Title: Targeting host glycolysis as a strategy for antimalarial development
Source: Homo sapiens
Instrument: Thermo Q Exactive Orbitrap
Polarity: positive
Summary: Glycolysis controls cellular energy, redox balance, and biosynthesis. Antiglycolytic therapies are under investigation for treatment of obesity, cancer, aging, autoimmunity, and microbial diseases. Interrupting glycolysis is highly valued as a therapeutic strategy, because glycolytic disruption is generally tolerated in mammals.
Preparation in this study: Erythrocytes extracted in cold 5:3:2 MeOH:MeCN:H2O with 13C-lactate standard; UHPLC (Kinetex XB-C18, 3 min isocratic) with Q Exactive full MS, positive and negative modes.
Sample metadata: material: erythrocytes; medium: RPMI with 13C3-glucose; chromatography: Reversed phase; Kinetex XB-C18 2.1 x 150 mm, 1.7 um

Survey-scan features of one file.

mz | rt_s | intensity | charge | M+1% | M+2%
211.941 | 142 | 5.9e4 | - | - | -
78.990 | 142 | 5.8e4 | - | - | -
79.045 | 142 | 9.2e4 | - | - | -
79.051 | 142 | 5.1e4 | - | - | -
154.942 | 143 | 1.8e5 | - | - | -
126.103 | 143 | 8.0e4 | - | - | -
133.930 | 143 | 7.5e4 | - | - | -
134.060 | 143 | 6.4e4 | - | - | -
167.055 | 143 | 5.4e4 | - | - | -
156.077 | 143 | 6.2e4 | - | - | -
651.107 | 144 | 1.0e5 | - | - | -
68.128 | 144 | 6.6e4 | - | - | -
84.064 | 144 | 6.4e4 | - | - | -
635.141 | 145 | 1.7e5 | - | - | -
615.155 | 145 | 1.7e5 | - | - | -
261.037 | 145 | 8.9e4 | - | - | -
327.008 | 145 | 8.3e4 | - | - | -
284.961 | 145 | 8.2e4 | - | - | -
201.139 | 145 | 7.6e4 | - | - | -
170.957 | 145 | 5.5e4 | - | - | -
142.050 | 145 | 6.2e4 | - | - | -
154.050 | 145 | 5.9e4 | - | - | -
95.061 | 146 | 7.0e4 | - | - | -
144.085 | 146 | 5.1e4 | - | - | -
129.054 | 147 | 8.3e4 | - | - | -
148.116 | 147 | 6.5e4 | - | - | -
117.074 | 147 | 6.2e4 | - | - | -
371.315 | 147 | 5.5e4 | - | - | -
83.022 | 148 | 6.1e4 | - | - | -
204.087 | 149 | 5.9e4 | - | - | -
183.077 | 149 | 5.8e4 | - | - | -
73.048 | 149 | 5.2e4 | - | - | -
185.128 | 150 | 6.0e4 | - | - | -
142.098 | 150 | 5.8e4 | - | - | -
149.117 | 150 | 5.6e4 | - | - | -
211.206 | 151 | 7.0e4 | - | - | -
126.103 | 151 | 6.9e4 | - | - | -
211.941 | 151 | 6.3e4 | - | - | -
101.097 | 151 | 6.0e4 | - | - | -
223.963 | 151 | 5.6e4 | - | - | -
133.930 | 152 | 6.8e4 | - | - | -
116.079 | 152 | 4.6e4 | - | - | -
162.055 | 152 | 4.4e4 | - | - | -
178.090 | 152 | 6.1e4 | - | - | -
132.077 | 152 | 5.4e4 | - | - | -
189.074 | 153 | 6.3e4 | - | - | -
174.132 | 153 | 6.1e4 | - | - | -
243.027 | 153 | 6.0e4 | - | - | -
151.061 | 153 | 5.9e4 | - | - | -
329.005 | 153 | 5.5e4 | - | - | -
120.966 | 154 | 8.8e4 | - | - | -
229.907 | 154 | 7.7e4 | - | - | -
350.117 | 154 | 6.7e4 | - | - | -
158.097 | 154 | 5.8e4 | - | - | -
227.175 | 154 | 5.7e4 | - | - | -
176.927 | 154 | 5.0e4 | - | - | -
102.064 | 154 | 4.9e4 | - | - | -
129.055 | 154 | 1.0e5 | - | - | -
131.113 | 154 | 8.2e4 | - | - | -
182.081 | 155 | 6.2e4 | - | - | -
155.118 | 155 | 6.1e4 | - | - | -
131.123 | 156 | 7.4e4 | - | - | -
131.107 | 157 | 5.0e4 | - | - | -
159.102 | 158 | 5.2e4 | - | - | -
117.070 | 158 | 4.7e4 | - | - | -
284.961 | 159 | 6.0e4 | - | - | -
219.196 | 159 | 5.4e4 | - | - | -
118.065 | 159 | 4.8e4 | - | - | -
206.089 | 159 | 4.4e4 | - | - | -
324.217 | 160 | 7.6e4 | - | - | -
191.164 | 160 | 6.2e4 | - | - | -
199.108 | 160 | 5.6e4 | - | - | -
191.179 | 160 | 5.2e4 | - | - | -
151.087 | 160 | 4.5e4 | - | - | -
213.941 | 161 | 6.0e4 | - | - | -
133.930 | 161 | 5.8e4 | - | - | -
101.073 | 161 | 5.5e4 | - | - | -
286.958 | 161 | 5.3e4 | - | - | -
350.117 | 162 | 4.5e4 | - | - | -
100.079 | 164 | 7.3e4 | - | - | -
131.123 | 164 | 6.5e4 | - | - | -
243.026 | 164 | 4.4e4 | - | - | -
140.951 | 165 | 4.3e4 | - | - | -
151.061 | 166 | 5.3e4 | - | - | -
174.953 | 166 | 5.3e4 | - | - | -
73.048 | 166 | 5.0e4 | - | - | -
352.117 | 167 | 5.9e4 | - | - | -
371.315 | 167 | 5.6e4 | - | - | -
116.079 | 167 | 5.3e4 | - | - | -
131.123 | 167 | 7.6e4 | - | - | -
392.287 | 167 | 6.6e4 | - | - | -
197.092 | 167 | 4.6e4 | - | - | -
153.102 | 167 | 4.4e4 | - | - | -
169.977 | 167 | 4.2e4 | - | - | -
194.081 | 168 | 4.9e4 | - | - | -
236.209 | 168 | 4.5e4 | - | - | -
105.037 | 169 | 1.4e5 | - | - | -
133.105 | 170 | 6.1e4 | - | - | -
129.055 | 171 | 8.5e4 | - | - | -
174.132 | 171 | 5.3e4 | - | - | -
